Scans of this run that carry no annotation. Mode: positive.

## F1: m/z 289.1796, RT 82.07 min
95.101|705
106.079|5532
123.025|695
161.094|654
163.191|886
187.065|970
201.152|801
205.124|927
227.174|1891
228.203|1097
229.061|5303
230.091|1589
231.069|1334
243.147|690
247.174|2263
254.177|764
271.148|10000
272.118|3049

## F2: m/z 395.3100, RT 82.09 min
109.006|834
111.089|645
123.062|932
137.109|729
151.094|952
165.071|1130
179.100|493
191.148|505
193.098|1146
236.974|620
307.213|914
321.241|698
335.173|2095
337.204|586
349.317|1061
359.291|1609
377.234|10000
378.186|665

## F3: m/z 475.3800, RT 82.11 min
113.118|643
141.111|1493
155.104|865
169.181|650
237.026|718
238.086|1057
289.068|2515
303.129|1268
307.133|1274
317.247|1487
335.275|669
387.325|1116
401.225|650
415.295|1262
417.293|958
419.189|10000
457.376|4380
458.300|760

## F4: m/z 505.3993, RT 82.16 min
283.099|1579
343.080|694
345.199|1311
361.005|646
403.428|633
405.281|676
415.216|865
417.336|1035
429.254|652
431.433|1491
447.164|4534
460.465|1874
461.460|823
469.529|1216
470.358|801
487.401|10000
488.438|2909
496.979|1169

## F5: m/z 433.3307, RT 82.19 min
85.095|3127
99.061|1772
127.047|6436
141.049|6670
148.981|1477
208.923|623
210.891|696
275.017|10000
289.070|9976
293.143|2837
307.206|2517
318.906|826
320.881|6665
321.827|690
322.883|4731
373.199|634
415.443|2300
416.338|623

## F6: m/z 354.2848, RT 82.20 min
100.138|140
103.060|10000
175.084|7070
266.972|160
337.251|2830

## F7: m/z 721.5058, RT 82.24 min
100.112|1193
132.162|433
166.987|495
184.073|10000
185.076|1484
211.091|515
226.991|460
257.931|481
296.790|465
298.775|521
342.959|453
353.355|435
379.993|610
484.871|464
638.715|481

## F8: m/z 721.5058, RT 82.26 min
184.122|3041
477.446|1206
517.329|1059
521.459|1139
535.461|1054
551.339|1031
591.392|1679
623.593|1361
633.449|1753
645.603|1101
647.589|1157
661.384|5348
663.597|1275
677.270|1306
685.609|1448
703.028|4544
703.648|10000
704.752|1337

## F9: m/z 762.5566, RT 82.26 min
100.112|10000
125.000|164
184.073|7476
185.077|269
495.266|771
551.328|1460
607.390|1050
663.451|301

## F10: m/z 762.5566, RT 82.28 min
184.066|1743
431.050|128
506.167|155
577.662|107
607.428|850
632.604|110
663.481|10000
664.395|168
702.623|183
743.732|240
744.779|557
745.727|429

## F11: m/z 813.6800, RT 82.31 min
184.012|10000
619.120|201
625.584|142
628.667|891
631.245|183
667.605|159
673.625|284
728.651|185
737.582|163
753.771|503
754.774|272
755.633|269
756.677|196
770.031|164
777.557|144
794.870|353
795.793|3752
796.651|373

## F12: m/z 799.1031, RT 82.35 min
181.062|1071
184.047|1849
429.064|1999
525.544|822
543.522|828
547.449|859
605.219|1098
635.339|929
657.639|1681
666.589|892
711.588|1088
739.672|6854
740.799|4499
755.745|1223
763.796|1210
780.858|4371
781.700|10000
782.673|1283

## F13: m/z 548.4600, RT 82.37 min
305.106|1194
306.190|763
417.513|1437
418.292|1612
431.231|744
449.373|3801
461.456|744
475.353|1131
487.386|784
488.365|1920
489.281|1032
490.319|1946
491.296|1056
493.117|1962
512.496|1264
530.510|10000
531.424|5027
539.963|800

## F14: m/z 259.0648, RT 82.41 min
119.125|1158
121.119|2026
156.983|2556
160.891|1650
175.171|2250
177.175|1592
185.165|1471
198.252|1198
199.094|6035
201.102|5894
203.146|1583
213.097|3430
214.107|1550
216.913|3728
230.280|1213
231.182|2312
240.998|10000
242.174|7905

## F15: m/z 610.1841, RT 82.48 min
100.112|697
149.045|4351
167.055|850
221.084|4917
225.043|713
239.095|2532
266.999|1705
268.978|373
281.051|3015
283.263|1987
285.009|10000
299.062|4062
326.963|376
344.976|1521
355.069|7441
400.984|2335
415.037|654
418.995|1273

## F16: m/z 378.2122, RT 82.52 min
97.086|2024
111.129|2329
113.056|1193
123.039|2808
141.100|1104
248.243|1237
290.233|1037
303.210|1134
318.236|3687
319.375|1352
320.181|1986
336.339|1536
342.288|893
343.254|1535
359.350|1887
360.343|10000
361.254|6701
362.038|904

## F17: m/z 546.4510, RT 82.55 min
141.171|135
210.947|114
301.276|118
307.218|165
389.319|127
402.440|120
432.205|117
433.231|118
445.853|146
447.365|10000
458.549|134
486.217|323
488.422|201
489.346|271
510.446|164
511.414|292
528.451|1649
529.510|2681

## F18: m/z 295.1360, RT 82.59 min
109.139|492
123.080|903
149.073|930
159.087|563
177.194|484
179.025|485
207.008|7935
209.054|486
225.104|546
235.131|1355
237.068|9395
238.023|507
249.178|851
253.138|753
259.175|1405
263.193|449
277.166|10000
278.098|631

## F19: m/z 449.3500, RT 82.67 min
85.101|2620
99.074|1947
100.107|942
141.031|6777
142.021|6069
143.109|1439
289.103|3618
290.125|10000
291.106|9385
307.304|745
308.185|3032
309.157|3606
389.283|2230
391.262|1243
413.363|874
431.360|7212
432.277|1136
433.061|2295

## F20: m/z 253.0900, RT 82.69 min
95.086|441
100.112|744
108.927|9717
109.101|443
116.968|919
123.080|452
126.937|1752
132.963|2869
149.132|475
150.973|617
168.984|10000
177.127|365
179.068|399
195.036|726
195.100|461
211.031|1819
211.154|439
235.145|362

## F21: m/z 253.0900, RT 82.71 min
59.051|952
123.151|583
137.107|378
141.091|260
165.157|311
169.042|915
175.165|255
179.130|263
183.116|251
193.077|1992
195.032|2642
197.102|357
207.200|855
211.017|10000
217.128|891
225.191|341
235.133|6299
236.171|457

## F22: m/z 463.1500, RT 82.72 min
155.133|197
290.152|262
291.193|300
303.367|178
304.229|233
305.192|356
307.271|165
309.217|171
333.235|273
387.320|179
403.275|731
405.396|311
417.467|235
427.311|215
444.425|709
445.379|3467
446.141|10000
454.498|173

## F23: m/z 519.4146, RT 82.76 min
195.029|801
313.133|982
327.199|854
371.226|743
387.273|745
420.398|1107
431.467|784
445.270|906
457.480|1177
459.319|2676
460.399|855
461.295|2267
473.511|739
483.416|1686
501.424|10000
502.376|2830
503.293|959
519.411|8442

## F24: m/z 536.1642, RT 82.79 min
100.112|545
147.065|450
149.045|5410
167.055|1170
221.084|1246
223.063|947
239.095|653
281.051|7993
299.062|10000
320.919|621
326.966|617
341.018|950
344.976|2194
358.844|542
359.028|1410
415.036|4424
417.857|2164
476.870|2126

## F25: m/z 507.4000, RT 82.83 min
225.076|316
251.137|382
321.190|347
377.180|457
391.375|366
395.349|484
419.338|1108
433.309|321
445.429|366
447.271|1599
448.302|804
449.435|1298
450.169|1172
461.554|884
462.366|6699
471.494|1290
489.411|10000
490.280|1503

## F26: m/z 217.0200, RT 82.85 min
111.078|620
115.084|894
129.034|682
147.120|732
155.005|5117
157.056|10000
158.075|2078
159.142|1247
161.033|1359
173.040|3599
174.181|993
175.081|1676
175.978|6797
176.875|654
185.072|2664
189.197|1384
199.124|9878
199.920|2651

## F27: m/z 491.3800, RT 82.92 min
151.143|422
269.116|432
329.228|489
333.177|580
375.280|404
377.275|593
391.340|544
403.320|1749
417.231|533
431.298|2056
433.291|1458
435.304|1373
448.381|448
450.127|779
455.282|643
473.398|10000
474.395|1211
482.927|786

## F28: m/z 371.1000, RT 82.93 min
106.086|200
116.968|1538
118.984|208
149.045|292
159.015|320
161.030|151
192.897|199
195.036|10000
252.955|164
266.999|204
268.950|784
285.010|1199
295.002|186
301.058|130
310.997|1082
329.007|1098
353.044|392
355.070|1249

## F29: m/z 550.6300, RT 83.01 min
221.045|2430
239.199|425
270.288|1084
295.143|1505
350.333|1696
369.047|2558
443.057|1918
451.334|490
477.335|402
490.375|521
491.317|662
492.370|618
493.327|401
495.353|3769
532.501|5108
533.242|10000
534.195|1010
541.590|580

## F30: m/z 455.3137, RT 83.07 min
209.142|1091
223.060|1009
267.167|1298
281.133|1274
295.191|1113
315.074|2688
323.226|1941
325.276|2338
329.202|1612
341.236|1071
367.264|1780
381.306|1797
395.274|2940
397.164|1405
399.147|1433
419.341|1323
437.348|10000
438.297|3187

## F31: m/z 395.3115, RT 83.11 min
109.099|1333
123.067|1068
124.980|665
137.130|775
151.056|1549
165.131|466
191.120|717
193.146|648
293.186|591
321.267|538
335.192|2664
337.239|1140
349.232|649
351.429|656
353.303|656
359.270|2308
377.276|10000
378.192|1514

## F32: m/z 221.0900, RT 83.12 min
90.952|185
102.952|322
104.968|894
116.968|604
118.984|7363
132.999|485
136.994|181
160.927|207
161.031|4807
161.096|99
161.133|79
179.041|1573
179.106|114
203.142|74
221.088|10000

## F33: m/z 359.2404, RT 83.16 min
123.087|2020
137.053|2018
169.156|1423
179.041|1203
197.103|2347
211.152|1414
237.184|1331
256.258|1780
271.185|2730
285.198|2304
298.991|6191
299.709|1308
301.076|1462
313.335|3194
314.247|2224
317.066|1461
341.279|10000
342.239|3888

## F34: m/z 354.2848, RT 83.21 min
103.062|10000
175.079|7007
294.159|122
336.408|703
337.250|2949

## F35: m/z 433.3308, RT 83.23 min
85.088|3457
99.090|1575
127.062|6338
141.075|6606
148.910|1671
208.946|557
210.899|609
275.073|10000
289.070|9492
293.171|2993
307.178|2793
318.897|669
320.934|5869
322.917|4131
345.166|464
373.154|525
415.375|2026
416.274|727

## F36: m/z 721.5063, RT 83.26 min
100.112|1379
177.068|555
184.073|10000
185.077|2300
187.032|520
203.932|538
219.885|475
251.795|641

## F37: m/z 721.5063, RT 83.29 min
184.100|2490
385.317|917
489.470|1375
517.439|1179
533.501|1594
559.502|1015
561.520|1052
591.453|1738
623.592|1591
633.520|1722
645.570|1078
647.619|2021
661.508|4339
663.480|1853
675.555|1626
685.678|911
703.457|10000
704.464|1714

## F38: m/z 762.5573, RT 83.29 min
100.112|10000
125.000|188
184.073|8184
185.077|293
186.078|115
495.266|800
551.328|1426
607.392|928
663.453|234

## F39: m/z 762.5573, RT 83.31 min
183.982|1769
185.002|149
505.156|246
506.426|154
507.146|128
577.613|111
607.477|779
663.467|10000
664.194|339
664.846|134
702.757|178
726.724|187
727.719|106
743.940|258
744.671|572
745.695|553

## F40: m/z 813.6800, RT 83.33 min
183.967|10000
184.946|277
567.370|146
619.260|298
627.795|171
628.637|1053
631.135|159
673.688|475
725.581|356
728.137|158
739.538|217
753.559|725
754.683|407
755.746|415
777.781|209
794.886|198
795.829|3276
796.578|323

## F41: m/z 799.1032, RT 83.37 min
183.998|2085
311.294|806
411.064|710
429.174|760
539.489|817
605.132|912
657.591|1031
669.446|729
681.716|1168
711.837|1177
737.979|1034
739.718|10000
740.708|1617
741.688|1262
755.640|2583
780.749|5573
781.664|8664
782.682|1238

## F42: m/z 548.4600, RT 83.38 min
95.085|408
100.112|10000
101.116|1104
221.113|360
262.160|322
306.140|503
489.800|410
530.499|653
532.967|313

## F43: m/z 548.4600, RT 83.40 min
305.216|965
306.185|1643
418.356|902
448.332|1737
449.400|2319
474.428|1011
475.437|1383
488.541|2035
489.408|1153
490.371|1158
491.373|869
503.366|741
506.456|884
512.515|1326
513.287|870
530.456|10000
531.409|6477
532.428|685

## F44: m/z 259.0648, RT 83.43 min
119.060|652
138.004|665
139.037|1140
157.044|817
171.095|1285
175.169|1674
176.943|1395
181.088|956
183.030|740
185.160|2148
199.117|5264
201.160|2673
203.226|955
216.179|763
217.028|7261
224.119|617
241.202|10000
242.142|6797

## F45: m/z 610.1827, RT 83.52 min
100.112|454
149.045|1755
167.055|360
221.084|2751
225.043|317
239.094|1227
266.998|577
281.051|1643
283.263|820
285.009|3054
299.062|2085
344.976|438
355.069|10000
373.080|189
400.984|1113
415.036|1027
418.995|613
489.054|209

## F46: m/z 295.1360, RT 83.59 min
123.081|1059
137.078|544
149.075|850
151.094|601
157.031|415
165.135|476
179.094|450
206.959|5386
221.064|663
225.110|445
235.118|1147
237.007|10000
249.022|726
253.088|881
259.127|1156
263.210|449
267.185|563
277.123|9600

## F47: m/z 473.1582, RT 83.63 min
100.112|415
103.075|1442
116.968|1447
123.042|545
167.154|305
181.084|436
195.036|10000
195.099|338
209.079|452
237.083|3516
255.119|502
267.121|608
281.135|430
313.163|409
325.164|458
341.160|438
361.158|1451
417.218|1677

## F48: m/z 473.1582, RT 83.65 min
194.994|511
237.081|10000
267.139|102
325.257|121
341.254|103
413.090|356
415.144|146
417.271|1174
429.260|107
455.386|602
456.357|165

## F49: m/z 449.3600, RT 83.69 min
99.115|1737
141.035|7139
142.032|6011
143.038|1925
289.059|3835
290.123|10000
291.085|9487
307.188|950
308.106|2246
309.137|3584
361.315|759
389.312|2402
391.261|887
403.320|687
413.421|1005
431.301|5913
432.234|1235
433.091|1527

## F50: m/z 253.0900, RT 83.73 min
97.128|187
109.063|206
123.066|486
141.136|264
165.157|388
168.969|1011
179.107|466
193.065|1561
195.017|1801
197.139|547
207.143|952
209.122|246
210.990|10000
211.896|304
217.268|740
225.202|391
235.155|4958
236.109|559

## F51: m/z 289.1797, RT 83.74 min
98.985|743
106.086|5762
107.090|1724
109.101|483
116.909|1697
125.000|589
144.940|1824
172.972|10000
174.915|8662
179.072|734
190.982|708
224.965|562
227.200|723
228.204|2257
229.034|2148
271.169|770
271.205|781
271.242|486

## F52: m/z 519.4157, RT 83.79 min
195.081|790
255.152|767
281.101|740
312.973|779
371.345|676
403.284|800
420.365|951
431.360|779
443.451|629
445.270|1259
459.294|2357
460.389|620
461.306|2140
475.456|668
483.407|1144
500.579|686
501.487|10000
502.576|2004

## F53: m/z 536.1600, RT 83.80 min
100.112|606
149.045|5186
167.055|1119
221.084|1237
223.063|1157
239.095|625
281.051|8696
299.062|10000
320.919|712
326.965|537
341.018|1088
344.976|1776
358.843|540
359.028|1591
415.037|6367
417.857|2113
476.870|3748
503.107|839

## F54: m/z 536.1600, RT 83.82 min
281.076|2222
417.815|109
475.687|208
476.718|277
478.300|104
502.314|133
503.143|3162
503.960|108
517.571|534
519.115|10000
527.713|117

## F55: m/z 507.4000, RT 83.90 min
271.157|462
335.144|424
391.318|427
403.343|504
405.346|456
407.377|453
408.308|370
419.216|1138
433.391|748
447.293|2549
449.874|3245
461.319|1589
462.353|5474
463.400|426
471.443|1801
472.258|416
489.387|10000
490.314|1497

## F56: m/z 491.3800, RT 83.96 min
323.298|546
333.193|649
361.274|533
391.306|903
392.377|853
403.407|1214
417.354|1053
419.202|660
431.337|2979
433.342|1512
434.335|566
435.224|1191
445.467|564
446.503|810
455.314|933
473.366|10000
474.280|1776
483.052|1180

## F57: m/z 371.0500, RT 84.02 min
106.147|108
111.052|127
128.995|489
147.016|494
195.096|497
241.150|464
255.159|141
259.132|1835
268.263|241
283.040|294
295.042|296
310.954|564
329.004|2094
352.320|181
353.208|889
354.430|268
355.085|10000
355.934|336

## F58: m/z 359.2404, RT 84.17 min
111.147|762
123.089|1367
165.079|1021
213.102|710
237.100|764
255.140|1161
271.108|4047
285.111|1455
287.198|775
299.001|3868
300.086|1040
301.086|1246
303.228|1403
315.217|827
317.206|1524
331.249|780
341.218|10000
342.222|5011

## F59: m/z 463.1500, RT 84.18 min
141.122|254
290.228|282
305.247|594
323.266|232
351.414|247
363.387|247
375.354|275
387.381|269
401.407|282
403.225|1038
405.344|578
417.403|318
418.356|225
419.495|275
427.268|451
444.451|584
445.464|4727
446.194|10000

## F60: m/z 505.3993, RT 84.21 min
281.153|897
283.111|1765
291.355|774
359.344|1060
378.280|922
393.321|1047
417.271|770
444.844|997
445.520|1779
447.099|2695
448.171|1020
459.512|1052
460.553|1199
469.373|1079
470.333|784
487.485|10000
488.325|3063
497.071|3039

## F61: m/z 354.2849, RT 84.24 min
103.057|10000
175.032|6797
266.959|145
336.413|733
337.188|3169

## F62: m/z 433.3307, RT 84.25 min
85.103|3174
99.064|1510
127.038|6040
141.036|6504
148.968|1533
208.851|550
210.952|685
275.038|9194
289.038|10000
293.122|2852
307.121|2651
318.938|721
320.907|5381
321.883|533
322.892|4614
373.240|632
415.316|2607
416.269|652

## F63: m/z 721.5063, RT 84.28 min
97.988|393
100.113|1005
184.073|10000
185.078|1323
313.905|421
389.136|464
536.166|430
656.980|461

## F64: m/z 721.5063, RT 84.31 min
184.005|2217
184.971|957
485.358|1720
561.426|940
589.376|1334
591.438|2114
597.437|1562
633.449|1997
647.450|986
661.484|5597
663.556|990
664.533|1352
665.451|1086
676.917|1180
685.654|1327
702.758|1146
703.639|10000
704.632|2483

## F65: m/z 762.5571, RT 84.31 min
100.112|10000
125.000|176
184.073|8218
185.077|302
495.266|789
551.328|1428
607.391|1107
663.452|275

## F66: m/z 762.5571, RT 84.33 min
183.973|1665
184.836|118
282.070|107
433.131|103
505.174|139
507.185|149
577.607|139
607.517|725
663.459|10000
664.438|184
702.599|287
727.593|105
743.786|182
744.607|729
745.591|258

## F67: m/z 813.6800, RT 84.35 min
183.950|10000
207.990|184
619.142|287
627.690|269
628.632|1360
631.037|285
673.613|404
725.780|262
728.841|467
751.821|399
753.745|427
754.638|588
755.702|439
769.890|179
777.467|188
794.854|641
795.720|4116
796.499|831

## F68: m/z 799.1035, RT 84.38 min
100.112|1440
123.042|1240
125.000|660
146.982|1810
181.086|778
184.073|10000
217.173|831
264.882|740
287.873|697
314.924|2212
419.753|620
429.061|1141
796.371|717

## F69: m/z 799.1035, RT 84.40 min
184.101|1927
429.151|1486
605.205|2017
658.595|1049
669.558|1722
681.939|1273
711.598|2467
725.518|1727
738.748|1706
739.724|8410
740.727|4265
741.718|1378
753.751|1175
755.669|1561
756.929|1171
780.720|6059
781.769|10000
782.789|1718

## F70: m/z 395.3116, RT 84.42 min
109.104|1031
122.973|718
137.066|673
151.090|1063
165.140|785
193.162|520
207.154|557
223.096|596
233.147|641
265.152|554
283.246|530
307.161|717
333.332|509
335.216|2164
337.223|1147
359.235|1262
377.273|10000
378.210|999

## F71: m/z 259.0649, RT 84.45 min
99.064|593
109.142|668
147.108|1017
156.912|2607
163.164|634
175.095|707
185.073|1406
189.209|916
199.023|2708
201.152|1180
203.095|981
213.183|2727
215.020|823
216.990|7554
223.093|622
231.211|1727
241.095|10000
242.119|5137

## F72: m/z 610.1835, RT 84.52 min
100.112|659
149.045|4368
167.055|1009
221.084|5381
225.042|777
239.094|2440
266.999|1760
268.978|486
281.051|3152
283.263|2267
285.010|10000
299.062|4478
311.295|440
344.976|1515
355.069|8140
400.984|2458
415.037|568
418.995|1399

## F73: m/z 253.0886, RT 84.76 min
59.084|790
111.137|238
123.087|353
137.064|274
151.093|271
165.104|286
168.935|793
175.076|352
179.066|522
193.051|1298
195.000|2500
197.037|442
207.197|815
210.954|10000
217.185|897
225.153|302
235.093|5264
236.134|336

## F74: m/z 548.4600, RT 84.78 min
305.314|959
306.224|1251
417.108|688
418.275|1318
433.313|694
448.285|1470
449.321|3328
460.490|666
474.448|745
475.431|1190
488.388|2067
489.438|800
490.474|1664
503.568|773
512.413|1185
513.407|869
530.439|10000
531.419|5845

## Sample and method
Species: Mus musculus
Acquired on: LTQ Orbitrap Velos
Preparation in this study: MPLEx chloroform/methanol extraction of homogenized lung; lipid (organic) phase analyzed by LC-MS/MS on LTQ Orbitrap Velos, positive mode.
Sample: method: lipidomics LC-MS/MS positive mode, LTQ Orbitrap Velos; material: lung; time: 1 days
Data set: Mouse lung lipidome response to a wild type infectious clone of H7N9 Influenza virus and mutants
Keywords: omics, lipidomics, H7N9
